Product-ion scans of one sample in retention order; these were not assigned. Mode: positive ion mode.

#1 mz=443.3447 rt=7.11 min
[110.081:76]
[161.132:75]
[179.064:147]
[201.144:76]
[259.015:89]
[271.183:75]
[389.136:97]
[427.350:132]
[441.295:175]
[443.345:1000]

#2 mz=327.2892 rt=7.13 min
[173.973:68]
[175.125:85]
[287.224:78]
[291.192:85]
[293.173:83]
[325.115:95]
[325.200:1000]
[325.244:68]
[325.265:89]
[325.289:66]

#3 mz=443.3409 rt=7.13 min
[111.120:91]
[173.077:91]
[237.162:97]
[259.037:142]
[308.266:101]
[315.085:160]
[389.174:112]
[427.284:177]
[427.333:117]
[443.335:1000]

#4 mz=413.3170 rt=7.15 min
[175.100:37]
[175.115:35]
[199.149:31]
[288.236:32]
[295.222:33]
[327.290:30]
[357.313:36]
[395.296:44]
[411.355:202]
[413.323:1000]

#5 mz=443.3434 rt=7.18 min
[215.144:546]
[253.158:562]
[259.035:801]
[315.092:1000]
[325.281:623]
[371.152:569]
[389.167:970]
[424.347:531]
[425.313:477]
[441.356:685]

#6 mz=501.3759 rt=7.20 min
[95.083:82]
[133.088:78]
[219.181:94]
[233.187:99]
[280.241:94]
[355.286:87]
[457.180:82]
[484.379:80]
[499.341:132]
[501.376:1000]

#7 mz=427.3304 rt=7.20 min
[199.121:500]
[233.231:531]
[271.163:663]
[274.205:541]
[276.197:541]
[279.218:633]
[283.237:1000]
[297.129:857]
[350.187:776]
[390.306:857]

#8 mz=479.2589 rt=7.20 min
[109.097:82]
[149.052:82]
[158.009:89]
[247.167:82]
[295.149:88]
[299.202:84]
[318.204:88]
[423.192:212]
[476.243:82]
[479.259:1000]

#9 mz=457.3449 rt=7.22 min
[93.069:75]
[187.146:125]
[201.169:69]
[203.142:102]
[327.130:126]
[395.321:85]
[439.290:69]
[439.359:134]
[455.356:330]
[457.348:1000]

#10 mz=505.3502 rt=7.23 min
[91.053:73]
[101.051:60]
[185.127:68]
[229.154:58]
[267.159:78]
[502.249:56]
[502.385:87]
[503.327:119]
[503.366:72]
[505.348:1000]

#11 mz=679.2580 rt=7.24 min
[95.081:19]
[337.102:415]
[338.065:25]
[338.109:115]
[365.135:1000]
[366.073:19]
[366.139:218]
[514.404:81]
[515.397:43]
[677.468:63]

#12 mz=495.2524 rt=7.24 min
[101.061:60]
[289.193:19]
[383.104:22]
[383.135:25]
[384.105:21]
[439.182:106]
[440.195:33]
[493.250:38]
[493.329:87]
[495.253:1000]

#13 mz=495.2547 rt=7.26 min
[101.060:25]
[283.165:25]
[285.215:23]
[337.073:21]
[383.123:45]
[439.188:57]
[440.199:27]
[441.199:21]
[493.354:38]
[495.254:1000]

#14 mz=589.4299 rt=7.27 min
[95.090:139]
[149.067:167]
[191.039:146]
[307.259:130]
[411.305:115]
[411.358:271]
[412.358:217]
[587.219:123]
[587.305:271]
[589.422:1000]

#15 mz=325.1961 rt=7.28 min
[123.118:44]
[167.143:44]
[177.160:43]
[191.169:49]
[209.192:38]
[225.178:42]
[307.303:87]
[309.272:85]
[323.259:39]
[325.197:1000]

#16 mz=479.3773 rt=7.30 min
[85.104:464]
[111.120:437]
[155.183:459]
[397.366:547]
[425.337:519]
[443.342:1000]
[444.342:689]
[459.287:432]
[461.344:836]
[477.325:443]

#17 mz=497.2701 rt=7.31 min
[105.060:106]
[201.124:122]
[365.195:148]
[385.155:130]
[441.207:140]
[479.320:140]
[479.397:287]
[495.248:1000]
[495.350:164]
[497.268:891]

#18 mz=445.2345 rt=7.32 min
[111.110:174]
[145.046:147]
[168.141:160]
[177.024:149]
[179.068:312]
[233.235:144]
[235.097:169]
[389.170:169]
[443.332:1000]
[445.237:865]

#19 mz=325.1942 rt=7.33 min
[111.080:52]
[135.112:56]
[137.124:67]
[143.105:42]
[167.133:47]
[185.131:39]
[221.225:43]
[265.092:42]
[308.259:44]
[325.198:1000]

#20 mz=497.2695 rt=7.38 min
[81.067:104]
[183.181:162]
[277.214:332]
[295.230:238]
[296.230:110]
[441.221:107]
[477.375:93]
[495.255:195]
[495.313:128]
[497.272:1000]

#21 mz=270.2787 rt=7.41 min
[102.089:81]
[111.115:65]
[133.091:104]
[135.109:57]
[149.125:65]
[217.198:72]
[233.221:81]
[251.203:181]
[252.191:80]
[270.277:1000]

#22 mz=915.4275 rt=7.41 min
[259.038:61]
[315.094:121]
[471.184:36]
[499.211:30]
[499.244:26]
[527.237:54]
[545.247:31]
[601.310:1000]
[602.311:378]
[603.315:55]

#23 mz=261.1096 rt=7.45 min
[260.091:101]
[261.044:106]
[261.111:1000]
[261.255:41]

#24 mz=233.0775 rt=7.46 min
[205.189:65]
[233.075:1000]

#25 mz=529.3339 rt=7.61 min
[177.049:271]
[195.061:153]
[223.060:505]
[251.052:433]
[252.047:149]
[279.120:181]
[307.112:167]
[325.124:938]
[381.188:1000]
[382.192:302]

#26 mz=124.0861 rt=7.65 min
[123.081:96]
[123.101:94]
[124.086:1000]
[124.242:34]
[124.391:29]

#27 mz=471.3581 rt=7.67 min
[93.073:284]
[161.126:323]
[238.152:294]
[255.210:402]
[261.077:314]
[261.112:559]
[281.087:323]
[373.232:274]
[453.334:353]
[469.341:1000]

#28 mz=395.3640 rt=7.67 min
[95.089:1000]
[119.081:781]
[133.098:781]
[175.145:808]
[177.115:863]
[213.160:658]
[273.257:808]
[279.194:767]
[321.287:699]
[335.256:685]

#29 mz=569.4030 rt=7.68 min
[177.164:42]
[265.249:40]
[266.255:94]
[283.251:49]
[284.267:90]
[287.145:39]
[366.123:38]
[550.443:37]
[567.316:97]
[569.400:1000]

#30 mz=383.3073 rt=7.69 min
[125.022:506]
[141.156:632]
[167.131:494]
[179.156:540]
[227.143:563]
[239.226:609]
[364.295:563]
[381.094:1000]
[381.295:1000]
[381.327:643]

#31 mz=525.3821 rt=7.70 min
[167.101:28]
[211.086:28]
[327.114:27]
[366.085:32]
[397.161:33]
[407.285:32]
[419.400:31]
[437.246:28]
[523.358:165]
[525.374:1000]

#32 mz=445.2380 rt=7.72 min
[95.084:276]
[177.032:269]
[315.097:237]
[389.169:422]
[410.356:180]
[425.382:166]
[427.350:336]
[428.353:254]
[443.331:499]
[445.236:1000]

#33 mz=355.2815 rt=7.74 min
[95.046:670]
[159.121:624]
[179.155:706]
[183.150:906]
[196.217:718]
[230.146:812]
[331.290:670]
[331.313:1000]
[335.290:941]
[353.284:776]

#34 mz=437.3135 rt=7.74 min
[95.085:441]
[153.023:412]
[215.148:463]
[279.217:640]
[297.217:522]
[311.271:1000]
[312.226:426]
[312.277:610]
[435.278:544]
[435.393:655]

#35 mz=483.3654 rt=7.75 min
[95.089:62]
[97.103:90]
[98.108:73]
[125.099:82]
[239.239:62]
[379.235:56]
[447.369:61]
[481.289:74]
[481.343:293]
[483.366:1000]

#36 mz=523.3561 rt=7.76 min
[101.058:65]
[211.136:64]
[262.144:55]
[296.205:67]
[337.095:65]
[337.251:59]
[379.254:59]
[520.410:60]
[521.361:207]
[523.352:1000]

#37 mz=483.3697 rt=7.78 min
[125.134:425]
[171.101:312]
[189.113:317]
[227.112:488]
[240.245:312]
[311.280:307]
[339.234:273]
[465.354:351]
[481.304:303]
[481.352:1000]

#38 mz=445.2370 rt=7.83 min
[176.117:350]
[191.166:355]
[287.178:409]
[333.108:527]
[389.172:511]
[426.318:479]
[427.346:393]
[428.356:441]
[443.301:720]
[443.326:1000]

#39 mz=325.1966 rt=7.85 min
[84.093:68]
[95.067:115]
[97.101:102]
[123.043:89]
[153.096:68]
[167.182:135]
[192.182:25]
[248.236:53]
[253.163:59]
[325.198:1000]

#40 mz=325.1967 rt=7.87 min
[95.073:74]
[97.103:58]
[136.997:44]
[190.975:37]
[238.215:57]
[271.160:52]
[293.236:39]
[323.167:56]
[323.220:39]
[325.192:1000]

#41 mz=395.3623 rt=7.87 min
[97.089:92]
[105.069:98]
[158.101:90]
[201.163:107]
[215.182:96]
[241.183:113]
[242.200:92]
[269.225:92]
[288.276:95]
[395.366:1000]

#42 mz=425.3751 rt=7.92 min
[83.087:739]
[135.109:616]
[137.145:522]
[175.141:1000]
[180.968:848]
[191.171:623]
[205.190:529]
[255.214:623]
[407.362:558]
[423.338:652]

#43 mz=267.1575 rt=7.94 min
[249.152:66]
[267.157:1000]

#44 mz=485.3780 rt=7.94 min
[161.074:85]
[163.074:85]
[189.154:116]
[213.105:87]
[250.143:105]
[433.437:136]
[482.674:100]
[483.370:158]
[483.775:96]
[485.375:1000]

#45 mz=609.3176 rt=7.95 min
[119.093:95]
[195.120:205]
[297.238:123]
[425.346:138]
[497.178:152]
[553.260:188]
[607.260:175]
[607.287:241]
[607.349:604]
[609.322:1000]

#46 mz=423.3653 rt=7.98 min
[95.084:349]
[147.116:415]
[152.990:313]
[180.990:1000]
[193.157:323]
[215.182:354]
[237.153:308]
[243.200:359]
[269.227:574]
[405.321:344]

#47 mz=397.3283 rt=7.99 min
[177.153:105]
[201.165:88]
[215.175:115]
[275.277:95]
[301.299:105]
[341.318:95]
[380.043:109]
[395.225:90]
[395.360:158]
[397.324:1000]

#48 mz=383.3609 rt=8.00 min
[88.052:332]
[147.115:438]
[149.133:387]
[161.134:523]
[243.213:315]
[244.208:489]
[250.234:255]
[265.204:302]
[365.286:298]
[383.367:1000]

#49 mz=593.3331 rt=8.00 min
[173.098:98]
[193.088:104]
[261.224:104]
[350.191:98]
[508.428:98]
[537.241:120]
[576.377:120]
[591.303:106]
[591.399:273]
[593.336:1000]

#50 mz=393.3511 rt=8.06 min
[83.085:337]
[95.088:370]
[99.049:232]
[109.093:391]
[133.097:370]
[135.124:404]
[145.101:808]
[159.112:424]
[171.098:242]
[393.350:1000]

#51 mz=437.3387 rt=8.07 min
[185.132:26]
[197.141:27]
[199.151:26]
[247.162:24]
[267.232:24]
[281.183:22]
[309.254:22]
[400.763:29]
[419.334:32]
[437.343:1000]

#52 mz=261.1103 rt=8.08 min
[139.066:808]
[207.088:1000]

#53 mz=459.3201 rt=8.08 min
[95.083:66]
[175.152:78]
[243.207:117]
[381.312:75]
[411.370:90]
[412.376:92]
[439.332:63]
[439.368:112]
[457.370:240]
[459.319:1000]

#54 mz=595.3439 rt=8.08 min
[129.084:74]
[137.101:83]
[149.136:83]
[165.095:80]
[278.180:90]
[279.192:72]
[338.278:72]
[439.223:83]
[593.423:90]
[595.346:1000]

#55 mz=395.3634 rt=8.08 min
[145.092:524]
[159.104:879]
[173.135:903]
[185.132:557]
[199.148:605]
[251.145:403]
[275.163:516]
[377.318:419]
[393.337:1000]
[393.381:951]

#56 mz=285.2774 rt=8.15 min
[83.086:869]
[89.051:885]
[163.148:689]
[171.134:262]
[172.124:819]
[173.156:295]
[178.166:934]
[184.101:738]
[266.270:1000]

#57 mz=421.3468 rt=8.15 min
[173.137:173]
[179.101:198]
[180.980:585]
[231.175:168]
[240.164:168]
[243.211:239]
[273.263:165]
[367.190:244]
[368.185:173]
[421.352:1000]

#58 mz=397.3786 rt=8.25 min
[131.085:229]
[215.174:285]
[271.246:225]
[275.273:281]
[282.274:238]
[302.270:318]
[395.295:295]
[395.324:314]
[395.357:252]
[397.382:1000]

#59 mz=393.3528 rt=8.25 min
[83.085:442]
[97.106:293]
[129.075:146]
[139.155:190]
[173.135:151]
[185.128:231]
[197.097:156]
[241.206:169]
[309.255:151]
[393.353:1000]

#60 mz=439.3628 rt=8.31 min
[109.102:594]
[174.138:681]
[177.167:565]
[189.162:565]
[191.170:1000]
[201.161:573]
[233.141:536]
[419.341:543]
[421.346:863]
[437.389:609]

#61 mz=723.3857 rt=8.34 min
[161.148:76]
[321.124:91]
[337.097:91]
[346.213:76]
[415.329:73]
[537.164:76]
[639.319:74]
[667.329:131]
[668.311:87]
[723.388:1000]

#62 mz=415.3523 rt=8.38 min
[95.085:121]
[159.116:246]
[177.123:101]
[213.168:146]
[235.243:118]
[255.207:116]
[395.367:526]
[396.366:182]
[413.261:1000]
[413.377:844]

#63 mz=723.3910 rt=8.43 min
[499.140:52]
[555.210:45]
[611.237:66]
[611.266:67]
[612.267:44]
[667.321:70]
[668.331:73]
[721.379:102]
[721.428:75]
[723.391:1000]

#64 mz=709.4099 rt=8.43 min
[277.126:99]
[337.108:118]
[339.189:82]
[607.333:77]
[651.327:106]
[653.325:198]
[707.297:135]
[707.351:477]
[707.403:1000]
[709.417:740]

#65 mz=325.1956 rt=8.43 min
[111.113:123]
[112.125:175]
[145.105:120]
[159.120:226]
[211.187:115]
[255.229:143]
[285.293:95]
[299.880:120]
[323.325:106]
[325.193:1000]

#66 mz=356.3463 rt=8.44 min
[95.018:1000]
[97.108:1000]
[125.093:985]
[223.053:785]
[331.239:385]
[337.350:508]
[338.325:231]
[339.348:677]

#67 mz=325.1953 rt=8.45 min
[107.081:69]
[243.196:96]
[257.186:104]
[269.139:44]
[270.140:46]
[287.168:94]
[308.232:92]
[308.252:77]
[323.275:108]
[325.195:1000]

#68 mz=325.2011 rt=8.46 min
[113.090:772]
[155.016:757]
[159.120:657]
[170.112:514]
[177.121:529]
[198.101:443]
[211.244:200]
[261.889:429]
[283.266:1000]

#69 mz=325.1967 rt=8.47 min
[127.071:85]
[137.113:93]
[155.088:74]
[167.114:69]
[187.152:107]
[189.099:62]
[241.193:64]
[286.993:56]
[323.238:61]
[325.199:1000]

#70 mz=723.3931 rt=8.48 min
[282.276:48]
[296.221:65]
[395.326:45]
[593.243:68]
[611.281:89]
[667.336:106]
[720.497:63]
[720.534:72]
[721.369:48]
[723.387:1000]

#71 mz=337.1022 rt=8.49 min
[86.095:15]
[133.106:14]
[170.152:16]
[184.168:16]
[226.219:18]
[240.230:17]
[293.204:14]
[319.183:15]
[321.308:38]
[337.103:1000]

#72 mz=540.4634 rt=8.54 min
[133.055:806]
[156.112:866]
[167.154:896]
[174.103:866]
[211.101:1000]
[235.221:985]
[282.248:866]
[284.290:851]
[425.246:925]
[538.437:940]

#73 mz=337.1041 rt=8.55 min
[258.892:18]
[303.281:18]
[321.215:15]
[321.323:12]
[335.144:18]
[335.172:20]
[337.105:1000]

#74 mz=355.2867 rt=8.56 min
[166.101:1000]
[335.335:795]
[353.292:909]
[353.318:750]

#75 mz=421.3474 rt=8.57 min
[95.082:143]
[97.051:199]
[156.106:169]
[180.989:656]
[217.161:592]
[282.254:145]
[297.256:138]
[367.128:169]
[367.197:162]
[421.353:1000]

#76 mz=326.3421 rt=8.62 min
[99.113:89]
[172.171:77]
[291.150:68]
[326.346:1000]

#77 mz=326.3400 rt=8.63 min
[126.141:43]
[138.984:57]
[148.931:42]
[191.059:99]
[255.084:77]
[307.305:79]
[326.340:1000]

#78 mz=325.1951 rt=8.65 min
[221.112:82]
[269.142:74]
[289.187:89]
[294.792:92]
[295.243:47]
[305.300:97]
[323.200:142]
[325.193:1000]

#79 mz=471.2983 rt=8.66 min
[139.125:63]
[173.138:62]
[191.185:65]
[211.163:59]
[243.170:57]
[369.315:60]
[417.436:65]
[469.321:119]
[469.370:145]
[471.304:1000]

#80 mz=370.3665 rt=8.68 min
[146.105:580]
[163.148:739]
[182.161:710]
[219.215:536]
[255.204:797]
[280.301:608]
[311.297:1000]
[317.317:1000]
[352.349:666]
[354.328:638]

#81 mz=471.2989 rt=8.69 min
[95.072:131]
[123.118:122]
[175.110:122]
[181.118:129]
[215.113:126]
[413.365:139]
[428.346:122]
[469.334:216]
[469.365:187]
[471.304:1000]

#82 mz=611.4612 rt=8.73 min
[189.122:45]
[235.154:47]
[273.214:70]
[286.228:60]
[423.283:187]
[423.363:1000]
[424.288:68]
[424.362:290]
[425.370:85]
[611.467:82]

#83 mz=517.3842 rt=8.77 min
[81.068:101]
[124.084:147]
[187.114:117]
[233.076:112]
[233.115:1000]
[234.120:209]
[235.062:124]
[281.218:163]
[302.322:110]
[500.402:124]

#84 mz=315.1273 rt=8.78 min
[105.032:237]
[109.097:139]
[149.003:179]
[149.061:1000]
[150.008:219]
[150.059:354]
[167.108:190]
[226.150:146]
[262.151:230]
[279.228:128]

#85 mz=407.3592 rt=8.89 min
[98.977:322]
[125.075:431]
[147.113:500]
[191.172:517]
[203.185:1000]
[217.191:397]
[229.196:362]
[257.226:374]
[270.176:368]
[405.314:500]

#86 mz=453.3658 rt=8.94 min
[95.082:164]
[109.095:206]
[140.032:164]
[187.146:162]
[189.153:175]
[200.126:169]
[203.165:406]
[393.350:338]
[451.457:219]
[453.366:1000]

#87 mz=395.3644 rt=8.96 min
[92.054:118]
[93.071:107]
[95.089:214]
[159.110:227]
[175.145:120]
[261.242:117]
[276.256:140]
[301.291:181]
[393.305:222]
[395.365:1000]

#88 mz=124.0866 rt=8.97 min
[124.049:26]
[124.087:1000]
[124.405:11]

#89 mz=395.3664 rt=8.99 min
[162.133:279]
[173.094:229]
[173.140:229]
[177.156:291]
[215.175:391]
[283.217:399]
[289.286:256]
[325.296:248]
[393.311:702]
[395.362:1000]

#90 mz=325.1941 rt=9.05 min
[124.095:1000]
[136.992:318]
[175.115:561]
[205.174:667]
[215.072:909]
[267.115:561]
[267.152:697]

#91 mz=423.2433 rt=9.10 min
[109.105:279]
[121.105:182]
[128.151:221]
[180.992:1000]
[237.057:191]
[283.275:221]
[293.111:482]
[311.127:294]
[313.062:179]
[367.182:318]

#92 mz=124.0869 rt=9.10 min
[83.043:17]
[124.086:1000]

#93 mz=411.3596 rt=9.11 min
[107.053:44]
[109.085:77]
[134.093:49]
[137.127:50]
[295.245:47]
[301.301:46]
[303.256:50]
[355.270:51]
[409.337:130]
[411.356:1000]

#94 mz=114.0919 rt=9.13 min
[113.073:140]
[114.054:127]
[114.089:1000]
[114.467:47]

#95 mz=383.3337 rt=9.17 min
[95.079:89]
[127.147:70]
[165.166:92]
[167.134:70]
[175.113:105]
[213.166:71]
[245.231:70]
[271.252:86]
[381.354:134]
[383.335:1000]

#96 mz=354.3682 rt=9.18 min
[133.094:66]
[179.145:44]
[191.961:52]
[198.172:32]
[222.036:63]
[240.069:59]
[248.868:38]
[335.175:31]
[337.265:44]
[354.374:1000]

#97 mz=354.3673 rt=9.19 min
[83.074:92]
[153.126:73]
[169.082:77]
[169.105:86]
[222.007:31]
[277.181:84]
[293.010:28]
[293.237:59]
[352.329:84]
[354.370:1000]

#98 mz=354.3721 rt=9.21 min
[163.145:98]
[225.137:58]
[271.065:44]
[335.210:86]
[337.207:120]
[338.341:100]
[352.218:31]
[354.372:1000]

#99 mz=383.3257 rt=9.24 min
[107.053:618]
[180.185:551]
[207.143:517]
[207.207:506]
[233.212:573]
[282.221:742]
[309.303:1000]
[337.104:820]
[381.298:630]
[381.332:978]

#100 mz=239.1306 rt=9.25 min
[117.083:169]
[123.053:49]
[123.078:76]
[151.150:204]
[163.077:1000]
[164.080:382]

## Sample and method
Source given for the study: environmental samples
Mass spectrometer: maXis
Sample: setting: temperate forest facility; method: reverse phase C18, positive ESI, maXis II; material: soil swab near human cadaver; treatment: cadaver decomposition
Project: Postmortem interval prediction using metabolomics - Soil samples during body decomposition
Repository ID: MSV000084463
